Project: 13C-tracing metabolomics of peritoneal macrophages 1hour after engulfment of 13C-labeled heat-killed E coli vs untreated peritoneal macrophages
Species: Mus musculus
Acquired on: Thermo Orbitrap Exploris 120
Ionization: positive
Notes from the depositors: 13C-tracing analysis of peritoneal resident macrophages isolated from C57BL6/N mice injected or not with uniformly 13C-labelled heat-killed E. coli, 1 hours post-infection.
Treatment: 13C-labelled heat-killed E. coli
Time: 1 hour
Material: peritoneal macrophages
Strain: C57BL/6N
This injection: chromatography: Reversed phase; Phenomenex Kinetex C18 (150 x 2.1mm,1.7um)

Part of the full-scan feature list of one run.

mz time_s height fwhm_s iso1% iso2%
265.675 38 1.2e5 1 - -
275.160 38 1.2e5 1 - -
450.032 38 1.1e5 1 - -
173.078 39 1.2e6 1 - -
229.155 39 7.7e5 1 - -
217.105 39 7.6e5 2 - -
231.170 39 6.5e5 2 - -
156.138 39 5.6e5 1 - -
237.123 39 4.4e5 1 - -
72.081 39 3.6e5 1 - -
267.134 39 3.4e5 1 - -
120.081 39 3.4e5 1 - -
171.149 39 3.0e5 13 - -
294.145 39 3.0e5 1 - -
215.139 39 2.9e5 1 - -
91.113 39 2.9e5 1 - -
770.734 39 2.9e5 1 87 -
198.087 39 2.8e5 2 - -
278.140 39 2.7e5 1 - -
261.058 39 2.6e5 1 - -
108.081 39 2.5e5 2 - -
237.090 39 2.4e5 1 - -
231.084 39 2.3e5 2 - -
232.154 39 2.3e5 1 - -
243.134 39 2.3e5 1 - -
295.165 39 2.2e5 1 - -
260.106 39 2.1e5 1 - -
148.043 39 2.1e5 1 - -
159.028 39 2.1e5 1 - -
307.044 39 2.0e5 1 - -
195.123 39 1.9e5 2 - -
770.567 39 1.8e5 1 137 -
359.204 39 1.8e5 1 - -
327.137 39 1.6e5 1 - -
74.096 39 1.6e5 2 - -
754.063 39 1.5e5 1 96 -
76.094 39 1.2e5 1 - -
794.246 39 1.1e5 1 - -
114.055 39 1.1e5 3 - -
582.063 39 9.3e4 2 - -
924.679 39 8.9e4 1 - -
136.062 39 8.4e4 18 - -
317.056 39 7.8e4 2 - -
101.060 39 7.3e4 2 - -
157.086 39 6.5e4 2 - -
113.060 39 6.1e4 7 - -
261.131 39 6.2e5 2 - -
172.977 39 4.6e5 2 - -
140.011 39 2.0e5 5 - -
275.110 39 1.6e5 2 - -
205.097 39 1.4e5 2 - -
188.071 39 1.3e5 2 - -
127.039 39 7.1e4 4 - -
212.043 39 3.0e5 6 - -
239.149 39 1.4e5 2 - -
100.989 39 8.8e4 5 - -
116.995 39 7.8e4 5 - -
162.097 39 6.9e4 2 - -
347.012 39 1.8e5 7 - -
344.014 39 1.3e5 8 - -
263.142 39 1.3e5 2 - -
243.026 39 1.3e5 5 - -
171.005 39 6.1e4 3 - -
367.991 40 4.7e5 6 11 -
100.076 40 2.0e5 65 - -
302.020 40 8.6e4 6 - -
385.346 40 6.1e4 65 - -
262.907 40 5.1e5 4 - -
164.930 40 5.1e5 3 - -
269.095 40 1.7e5 3 - -
382.866 40 1.5e5 4 - -
389.973 40 1.3e5 4 - -
174.957 40 1.0e5 5 - -
130.159 40 9.9e4 5 - -
487.950 40 8.3e4 4 - -
383.965 40 6.1e4 4 - -
222.889 40 6.1e4 2 - -
465.968 40 1.9e5 6 13 -
560.079 40 1.7e5 6 19 -
214.969 40 6.2e4 2 - -
283.175 40 6.0e4 2 - -
443.986 40 3.0e5 5 - -
381.986 40 1.6e5 5 - -
240.925 40 1.5e5 5 - -
83.061 40 8.6e4 6 - -
229.907 41 2.3e5 4 - -
349.018 41 1.2e5 8 - -
370.839 41 6.7e4 4 - -
272.862 41 6.1e4 4 - -
99.512 41 4.7e5 4 - -
208.982 41 8.8e4 7 - -
110.522 41 7.5e4 2 - -
251.889 41 7.2e4 4 - -
448.291 41 6.9e4 5 - -
231.904 42 7.4e4 4 - -
174.953 42 3.0e5 6 - -
131.930 42 1.3e5 8 - -
149.940 42 1.2e5 6 - -
275.935 42 9.6e4 6 - -
172.956 42 8.4e5 6 - -
291.907 42 2.9e5 5 - -
195.968 42 2.7e5 7 - -
218.984 42 2.6e5 6 - -
126.987 42 1.3e5 5 - -
119.001 42 1.1e5 5 - -
203.007 42 9.4e4 6 - -
238.952 42 6.7e4 6 - -
234.957 42 4.1e5 7 6 36
177.958 42 1.3e5 8 - -
90.008 42 8.3e4 2 - -
211.941 43 2.8e5 7 - -
187.000 43 1.5e5 10 - -
215.016 43 6.3e4 4 - -
123.055 44 1.2e6 8 7 -
105.520 44 2.1e5 6 - -
74.060 44 1.3e5 6 - -
193.930 44 4.9e5 6 - -
127.979 44 2.2e5 5 - -
168.983 44 9.0e4 7 - -
97.534 44 7.7e4 4 - -
169.006 44 7.1e4 6 - -
102.034 44 9.0e5 43 - -
145.990 44 1.4e5 5 - -
134.039 44 1.2e5 5 - -
175.119 44 7.9e4 4 - -
140.996 44 7.1e4 10 - -
186.993 45 7.4e4 13 - -
315.080 45 1.0e6 8 11 -
224.948 45 1.4e5 7 - -
143.997 45 1.2e5 7 - -
174.012 45 6.7e4 10 - -
295.102 45 6.6e4 7 - -
371.020 45 6.3e4 12 - -
182.029 47 9.1e4 11 - -
313.108 47 6.8e4 3 - -
205.126 47 6.3e4 3 - -
175.108 47 7.1e4 2 - -
311.101 47 6.4e4 3 - -
150.058 48 5.4e5 3 - -
155.075 48 9.9e4 2 - -
159.028 48 6.6e4 2 - -
137.046 48 2.4e5 3 - -
248.149 48 6.6e4 2 - -
147.594 48 1.1e5 2 - -
137.988 48 9.4e4 22 - -
413.746 48 8.9e4 2 - -
219.134 49 2.6e5 4 10 -
170.982 49 1.2e5 14 - -
173.980 49 8.7e4 14 - -
153.041 49 6.3e4 2 - -
182.081 49 5.9e5 6 9 -
268.104 49 5.8e5 2 11 -
165.055 49 1.0e5 6 - -
291.070 49 7.9e4 4 - -
108.518 49 7.9e4 59 - -
144.982 49 6.8e4 22 - -
191.111 49 1.0e5 6 - -
260.160 49 8.0e4 6 - -
233.150 49 1.1e5 7 - -
205.118 49 7.4e4 6 - -
247.129 50 6.1e4 10 - -
86.097 51 5.0e5 10 5 -
97.515 51 4.5e5 10 - -
190.988 51 2.8e5 15 - -
137.119 51 7.0e4 10 - -
91.113 51 6.9e4 10 - -
138.122 51 7.0e5 11 - -
142.966 51 9.4e4 15 - -
214.004 52 1.1e5 16 - -
370.355 52 9.6e4 65 - -
136.115 52 8.8e4 10 - -
126.972 52 1.4e5 15 - -
83.038 53 1.0e5 8 - -
128.951 53 7.2e4 57 - -
100.510 54 6.3e5 61 - -
238.928 54 6.5e4 33 - -
202.078 55 1.0e6 7 - -
158.961 55 9.8e5 5 - -
168.013 55 7.7e4 12 - -
269.088 56 9.7e4 6 - -
98.514 56 7.2e4 5 - -
81.521 58 1.2e6 19 - -
369.352 58 2.9e5 66 - -
383.712 58 9.7e4 2 - -
577.320 59 6.5e4 2 - -
99.531 59 5.3e5 67 - -
111.020 59 1.0e6 18 - -
232.980 59 1.3e5 8 - -
84.081 59 7.3e5 10 - -
203.139 59 1.9e5 7 - -
261.144 60 2.2e5 5 12 -
189.123 60 2.0e5 8 - -
513.262 60 8.0e4 5 - -
218.139 60 7.5e4 5 - -
322.107 61 1.2e5 5 14 -
173.078 61 1.3e5 11 - -
82.537 61 1.2e6 24 - -
83.536 61 1.5e5 46 - -
269.113 62 8.3e4 5 - -
84.081 63 7.5e5 9 - -
